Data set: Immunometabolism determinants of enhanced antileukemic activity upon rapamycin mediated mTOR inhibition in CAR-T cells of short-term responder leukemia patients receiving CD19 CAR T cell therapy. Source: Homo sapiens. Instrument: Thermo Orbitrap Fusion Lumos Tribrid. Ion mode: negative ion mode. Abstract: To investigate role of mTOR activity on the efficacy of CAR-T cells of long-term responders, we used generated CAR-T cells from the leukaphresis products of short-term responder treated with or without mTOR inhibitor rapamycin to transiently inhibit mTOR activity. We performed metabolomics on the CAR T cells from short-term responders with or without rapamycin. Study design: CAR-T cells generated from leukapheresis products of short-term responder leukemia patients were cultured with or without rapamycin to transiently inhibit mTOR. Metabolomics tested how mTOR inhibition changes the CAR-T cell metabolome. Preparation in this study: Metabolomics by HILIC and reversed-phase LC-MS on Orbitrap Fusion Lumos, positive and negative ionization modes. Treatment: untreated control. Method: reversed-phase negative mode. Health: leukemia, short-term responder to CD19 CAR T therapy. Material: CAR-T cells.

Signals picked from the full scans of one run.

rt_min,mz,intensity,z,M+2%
1.17,716.9273,1.5e5,-,-
1.17,468.7791,1.4e5,-,-
1.17,341.9433,1.0e5,-,-
1.17,346.0161,1.0e5,-,-
1.17,358.8699,7.6e4,-,-
1.18,287.9869,4.0e5,-,-
1.18,407.9460,2.8e5,-,-
1.18,172.8996,2.6e5,-,-
1.18,171.8317,2.3e5,-,-
1.18,255.8160,2.3e5,-,-
1.18,280.0357,2.2e5,-,-
1.18,225.8288,2.1e5,-,-
1.18,181.0719,1.8e5,-,-
1.18,634.7648,1.8e5,-,-
1.18,220.0325,1.5e5,-,-
1.18,574.7616,1.5e5,-,-
1.18,102.0561,1.4e5,-,-
1.18,263.8024,1.4e5,-,-
1.18,527.9047,1.3e5,-,-
1.18,470.7763,1.1e5,-,-
1.18,292.8586,1.0e5,-,-
1.18,179.0563,1.0e5,-,-
1.19,385.9640,4.4e5,-,-
1.19,232.9027,3.9e5,-,-
1.19,244.0229,3.8e5,-,-
1.19,165.0406,3.5e5,-,-
1.19,478.8287,2.8e5,-,-
1.19,158.9256,2.6e5,-,-
1.19,406.0197,2.1e5,-,-
1.19,142.9753,2.0e5,-,-
1.19,505.9228,1.8e5,-,-
1.19,196.9511,1.7e5,-,-
1.19,363.9821,1.6e5,-,-
1.19,235.8323,1.6e5,-,-
1.19,218.9329,1.4e5,-,-
1.19,516.8028,1.4e5,-,-
1.19,474.0319,1.3e5,-,-
1.19,191.0201,1.3e5,-,-
1.19,412.8180,1.2e5,-,-
1.19,469.9903,1.2e5,-,-
1.19,178.9404,1.1e5,-,-
1.19,376.1019,9.3e4,-,-
1.19,139.9846,8.3e4,-,-
1.19,350.0314,7.3e4,-,-
1.20,354.0729,7.5e5,1,-
1.20,292.0726,7.5e5,1,35
1.20,252.9055,5.7e5,-,-
1.20,576.8057,5.5e5,-,-
1.20,292.9239,5.0e5,-,-
1.20,514.8053,4.0e5,-,-
1.20,352.8618,3.4e5,-,-
1.20,258.9824,2.8e5,-,-
1.20,260.9803,2.7e5,-,-
1.20,696.7648,2.5e5,-,-
1.20,674.7830,2.4e5,-,-
1.20,233.8352,2.2e5,-,-
1.20,254.9026,2.1e5,-,-
1.20,652.8011,1.7e5,-,-
1.20,330.8799,1.5e5,-,-
1.20,296.8952,1.5e5,-,-
1.20,338.8921,1.2e5,-,-
1.20,412.0318,1.2e5,-,-
1.20,530.7794,1.2e5,-,-
1.20,452.0501,9.7e4,-,-
1.20,572.0090,8.8e4,-,-
1.20,593.9911,8.4e4,-,-
1.21,318.8772,6.3e5,-,-
1.21,321.8089,5.9e5,-,-
1.21,554.8236,5.2e5,-,-
1.21,169.8343,4.6e5,-,-
1.21,532.8416,3.4e5,-,-
1.21,381.8122,2.9e5,-,-
1.21,410.8206,2.7e5,-,-
1.21,277.0332,2.1e5,-,-
1.21,450.8389,1.7e5,-,-
1.21,259.0229,1.5e5,-,-
1.21,572.7642,1.5e5,-,-
1.21,171.0068,1.5e5,-,-
1.21,816.7240,1.0e5,-,-
1.21,592.7799,9.8e4,-,-
1.21,794.7420,9.7e4,-,-
1.21,531.9902,9.2e4,-,-
1.21,570.7973,8.8e4,-,-
1.21,376.8355,8.8e4,-,-
1.21,323.8059,8.4e4,-,-
1.21,307.1151,7.8e4,-,-
1.21,565.8149,7.1e4,-,-
1.22,156.8661,3.8e5,-,-
1.22,167.8369,3.3e5,-,-
1.22,124.9916,3.0e5,-,-
1.22,472.8207,2.1e5,-,-
1.22,536.7874,2.0e5,-,-
1.22,229.0123,1.2e5,-,-
1.22,718.7468,9.6e4,-,-
1.22,316.9101,8.1e4,-,-
1.22,383.8092,8.0e4,-,-
1.23,345.0803,4.1e5,-,-
1.23,308.0993,3.0e5,1,-
1.23,197.7955,2.4e5,-,-
1.23,159.9655,1.8e5,-,-
1.23,157.0369,1.4e5,-,-
1.23,598.7881,1.3e5,-,-
1.23,154.9345,1.0e5,-,-
1.23,630.8190,8.6e4,-,-
1.25,245.0437,3.1e5,-,-
1.25,151.8745,2.5e5,-,-
1.25,367.0621,1.9e5,-,-
1.25,243.7557,1.1e5,-,-
1.25,195.7972,9.4e4,-,-
1.25,390.7345,7.9e4,-,-
1.25,366.0580,7.8e4,-,-
1.26,154.8692,5.7e5,-,-
1.26,173.8431,3.1e5,-,-
1.26,175.8401,2.8e5,-,-
1.26,195.8006,2.6e5,-,-
1.26,213.8030,1.9e5,-,-
1.26,241.7585,1.8e5,-,-
1.26,210.8089,1.8e5,-,-
1.26,403.7946,1.8e5,-,-
1.26,208.8118,1.4e5,-,-
1.28,170.8480,1.9e5,-,-
1.28,447.0639,1.7e5,-,-
1.28,178.8343,1.2e5,-,-
1.28,212.8059,1.1e5,-,-
1.28,239.7611,8.9e4,-,-
1.29,425.0820,6.0e5,1,10
1.29,181.8393,3.9e5,-,-
1.29,197.8284,1.4e5,-,-
1.29,195.8316,1.2e5,-,-
1.29,177.8373,9.6e4,-,-
1.29,205.8172,7.6e4,-,-
1.29,199.8251,7.2e4,-,-
1.30,314.7115,1.9e5,-,-
1.30,136.8986,1.6e5,-,-
1.30,158.8632,7.3e4,-,-
1.31,196.8434,7.3e5,-,-
1.31,203.7993,5.5e5,-,-
1.31,195.8225,3.4e5,-,-
1.31,318.7054,2.3e5,1,32
1.31,297.7341,1.7e5,-,-
1.31,159.8792,1.2e5,-,-
1.31,299.7313,9.4e4,-,-
1.31,195.8286,9.4e4,-,-
1.31,198.8398,4.8e5,-,-
1.31,316.7083,2.8e5,-,-
1.31,295.7372,1.4e5,-,-
1.31,200.8367,9.0e4,-,-
1.33,442.0051,3.3e5,-,-
1.33,420.0231,3.2e5,-,-
1.33,499.9639,1.1e5,-,-
1.33,561.9641,7.9e4,-,-
1.33,208.9472,7.6e4,-,-
1.34,380.0045,4.9e5,1,31
1.35,168.8327,8.5e4,-,-
1.35,377.0868,7.6e4,-,-
1.36,197.7976,4.2e5,-,-
1.36,197.7999,4.1e5,-,-
1.36,150.8872,4.1e5,-,-
1.36,164.8398,3.9e5,-,-
1.36,199.7964,2.1e5,-,-
1.36,199.7940,2.1e5,-,-
1.36,222.8428,1.5e5,-,-
1.36,437.9635,1.3e5,-,-
1.36,197.7913,1.0e5,-,-
1.36,224.8398,8.4e4,-,-
1.36,186.9655,7.8e4,-,-
1.36,154.8990,7.6e4,-,-
1.36,159.8457,7.3e4,-,-
1.37,166.8362,1.9e5,-,-
1.37,168.8505,1.4e5,-,-
1.38,197.8167,3.2e5,-,-
1.38,399.7058,7.7e4,-,-
1.39,339.7498,2.1e5,-,-
1.39,337.7529,1.9e5,-,-
1.39,397.7086,1.3e5,-,-
1.39,226.0856,9.7e4,-,-
1.39,441.6825,7.9e4,-,-
1.39,455.6677,7.5e4,-,-
1.40,126.9054,3.9e5,-,-
1.40,176.8846,1.7e5,-,-
1.40,200.9652,1.5e5,-,-
1.40,279.7938,1.2e5,-,-
1.40,338.8364,1.2e5,-,-
1.40,341.7468,1.1e5,-,-
1.40,399.7531,1.1e5,-,-
1.40,281.7908,1.1e5,-,-
1.40,413.6514,1.0e5,-,-
1.40,276.8360,1.0e5,-,-
1.40,180.8763,9.8e4,-,-
1.40,401.7501,9.8e4,-,-
1.40,415.6482,9.3e4,-,-
1.41,174.8875,4.6e5,-,-
1.41,341.7942,1.8e5,-,-
1.41,178.8793,1.4e5,-,-
1.41,343.7911,1.2e5,-,-
1.41,152.0028,1.1e5,-,-
1.41,194.8746,9.3e4,-,-
1.41,361.7318,9.3e4,-,-
1.41,336.7919,7.7e4,-,-
1.41,287.0527,7.5e4,-,-
